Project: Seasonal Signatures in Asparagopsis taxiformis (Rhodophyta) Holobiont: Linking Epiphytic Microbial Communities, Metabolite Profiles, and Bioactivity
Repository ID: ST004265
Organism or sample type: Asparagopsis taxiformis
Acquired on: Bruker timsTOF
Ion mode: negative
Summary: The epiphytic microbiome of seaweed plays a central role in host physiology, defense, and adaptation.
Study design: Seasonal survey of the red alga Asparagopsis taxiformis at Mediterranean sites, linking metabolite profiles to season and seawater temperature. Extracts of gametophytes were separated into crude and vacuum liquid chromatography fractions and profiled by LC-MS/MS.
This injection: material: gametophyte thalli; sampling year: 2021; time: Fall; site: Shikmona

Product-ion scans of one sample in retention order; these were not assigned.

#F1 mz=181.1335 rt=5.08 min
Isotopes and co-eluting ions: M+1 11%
| m/z | rel. int. |
|---|---|
| 135.0283 | 100 |

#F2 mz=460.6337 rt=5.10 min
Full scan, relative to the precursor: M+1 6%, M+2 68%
| m/z | rel. int. |
|---|---|
| 116.9276 | 30 |
| 126.9057 | 100 |
| 164.9020 | 26 |
| 240.8343 | 51 |

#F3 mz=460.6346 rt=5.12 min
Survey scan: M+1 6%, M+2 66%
| m/z | rel. int. |
|---|---|
| 126.9059 | 100 |
| 460.6324 | 36 |

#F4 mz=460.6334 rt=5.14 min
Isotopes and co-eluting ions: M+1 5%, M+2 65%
| m/z | rel. int. |
|---|---|
| 126.9064 | 100 |
| 192.8950 | 31 |
| 240.8300 | 27 |
| 460.6292 | 27 |

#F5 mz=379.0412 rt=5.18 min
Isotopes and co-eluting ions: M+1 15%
| m/z | rel. int. |
|---|---|
| 126.9052 | 100 |
| 220.1479 | 4 |
| 237.1033 | 5 |

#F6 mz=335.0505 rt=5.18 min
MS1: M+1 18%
| m/z | rel. int. |
|---|---|
| 126.9039 | 100 |
| 254.1033 | 26 |

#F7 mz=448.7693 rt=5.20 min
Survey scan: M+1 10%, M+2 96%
| m/z | rel. int. |
|---|---|
| 126.9055 | 100 |

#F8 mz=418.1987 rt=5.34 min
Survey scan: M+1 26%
| m/z | rel. int. |
|---|---|
| 126.9042 | 78 |
| 190.1001 | 65 |
| 201.1134 | 55 |
| 234.0392 | 71 |
| 418.1971 | 100 |

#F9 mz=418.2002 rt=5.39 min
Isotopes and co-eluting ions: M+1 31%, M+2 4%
| m/z | rel. int. |
|---|---|
| 163.0887 | 66 |
| 190.0981 | 77 |
| 234.0488 | 52 |
| 418.2028 | 100 |

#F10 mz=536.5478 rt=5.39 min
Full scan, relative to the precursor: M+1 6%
| m/z | rel. int. |
|---|---|
| 126.9046 | 100 |
| 248.7581 | 22 |
| 250.7515 | 52 |
| 251.7530 | 13 |
| 252.7551 | 21 |
| 285.7827 | 15 |
| 297.7928 | 13 |
| 299.7928 | 23 |
| 364.7111 | 14 |

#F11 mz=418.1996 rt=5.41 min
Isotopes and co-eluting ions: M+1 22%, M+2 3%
| m/z | rel. int. |
|---|---|
| 118.0420 | 17 |
| 126.9063 | 65 |
| 163.0942 | 18 |
| 165.0788 | 26 |
| 165.0987 | 19 |
| 190.0994 | 100 |
| 191.1000 | 21 |
| 199.0985 | 32 |
| 234.0420 | 19 |
| 275.1211 | 21 |
| 418.1972 | 61 |

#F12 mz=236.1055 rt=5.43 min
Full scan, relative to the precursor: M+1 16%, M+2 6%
| m/z | rel. int. |
|---|---|
| 177.0938 | 100 |
| 192.1177 | 52 |

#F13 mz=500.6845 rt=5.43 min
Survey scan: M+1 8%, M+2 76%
| m/z | rel. int. |
|---|---|
| 126.9043 | 100 |
| 169.0717 | 24 |
| 240.8336 | 28 |
| 274.9235 | 23 |
| 440.1795 | 39 |

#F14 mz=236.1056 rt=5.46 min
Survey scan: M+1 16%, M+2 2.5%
| m/z | rel. int. |
|---|---|
| 178.0973 | 75 |
| 192.1163 | 56 |
| 236.1045 | 100 |

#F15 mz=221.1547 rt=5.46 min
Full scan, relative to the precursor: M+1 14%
| m/z | rel. int. |
|---|---|
| 115.0740 | 86 |
| 221.1583 | 100 |

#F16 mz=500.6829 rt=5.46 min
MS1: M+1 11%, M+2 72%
| m/z | rel. int. |
|---|---|
| 126.9050 | 100 |
| 231.8992 | 44 |

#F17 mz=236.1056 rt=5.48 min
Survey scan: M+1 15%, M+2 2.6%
| m/z | rel. int. |
|---|---|
| 236.1035 | 100 |

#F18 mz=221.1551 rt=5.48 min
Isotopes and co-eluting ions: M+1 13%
| m/z | rel. int. |
|---|---|
| 221.1032 | 28 |
| 221.1552 | 100 |

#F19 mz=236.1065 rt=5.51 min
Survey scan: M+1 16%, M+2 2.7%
| m/z | rel. int. |
|---|---|
| 177.0956 | 95 |
| 192.1128 | 100 |
| 221.0815 | 97 |

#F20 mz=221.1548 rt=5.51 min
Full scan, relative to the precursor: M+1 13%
| m/z | rel. int. |
|---|---|
| 221.1551 | 100 |

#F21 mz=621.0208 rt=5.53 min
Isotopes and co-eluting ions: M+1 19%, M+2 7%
| m/z | rel. int. |
|---|---|
| 126.9047 | 100 |

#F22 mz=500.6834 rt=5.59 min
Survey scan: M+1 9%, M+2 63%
| m/z | rel. int. |
|---|---|
| 126.9052 | 100 |
| 274.9170 | 48 |

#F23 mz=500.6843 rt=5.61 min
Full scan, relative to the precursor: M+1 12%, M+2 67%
| m/z | rel. int. |
|---|---|
| 126.9041 | 100 |

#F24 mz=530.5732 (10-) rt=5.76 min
| m/z | rel. int. |
|---|---|
| 126.9051 | 100 |
| 149.0241 | 9 |
| 149.4225 | 9 |
| 248.7560 | 23 |
| 250.7517 | 100 |
| 252.7521 | 54 |
| 254.7500 | 20 |
| 364.9943 | 9 |
| 368.8453 | 16 |
| 370.8412 | 12 |
| 371.7397 | 8 |
| 372.7337 | 26 |
| 388.7515 | 9 |
| 390.7489 | 11 |
| 400.9063 | 9 |
| 429.1674 | 9 |
| 528.5753 | 34 |
| 528.6756 | 50 |
| 530.5682 | 40 |
| 532.5684 | 50 |
| 532.6788 | 9 |
| 845.4459 | 13 |

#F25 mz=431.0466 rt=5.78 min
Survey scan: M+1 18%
| m/z | rel. int. |
|---|---|
| 126.9054 | 100 |
| 138.0564 | 4 |
| 401.1018 | 3 |

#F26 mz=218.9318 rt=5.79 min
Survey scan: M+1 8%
| m/z | rel. int. |
|---|---|
| 126.9046 | 100 |
| 174.8388 | 13 |
| 218.9327 | 15 |

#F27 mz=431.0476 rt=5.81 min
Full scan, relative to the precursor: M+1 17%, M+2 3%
| m/z | rel. int. |
|---|---|
| 126.9050 | 100 |
| 138.0574 | 4 |
| 139.0598 | 4 |
| 253.1024 | 4 |

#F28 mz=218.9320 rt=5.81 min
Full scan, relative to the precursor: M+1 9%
| m/z | rel. int. |
|---|---|
| 126.9049 | 100 |
| 218.9305 | 32 |

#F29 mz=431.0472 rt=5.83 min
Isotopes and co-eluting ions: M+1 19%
| m/z | rel. int. |
|---|---|
| 126.9048 | 100 |
| 236.0574 | 4 |
| 245.1039 | 3 |
| 340.0977 | 3 |
| 341.0793 | 4 |
| 399.1161 | 6 |
| 400.1247 | 4 |

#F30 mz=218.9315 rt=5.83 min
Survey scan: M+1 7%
| m/z | rel. int. |
|---|---|
| 126.9053 | 100 |
| 218.9317 | 16 |
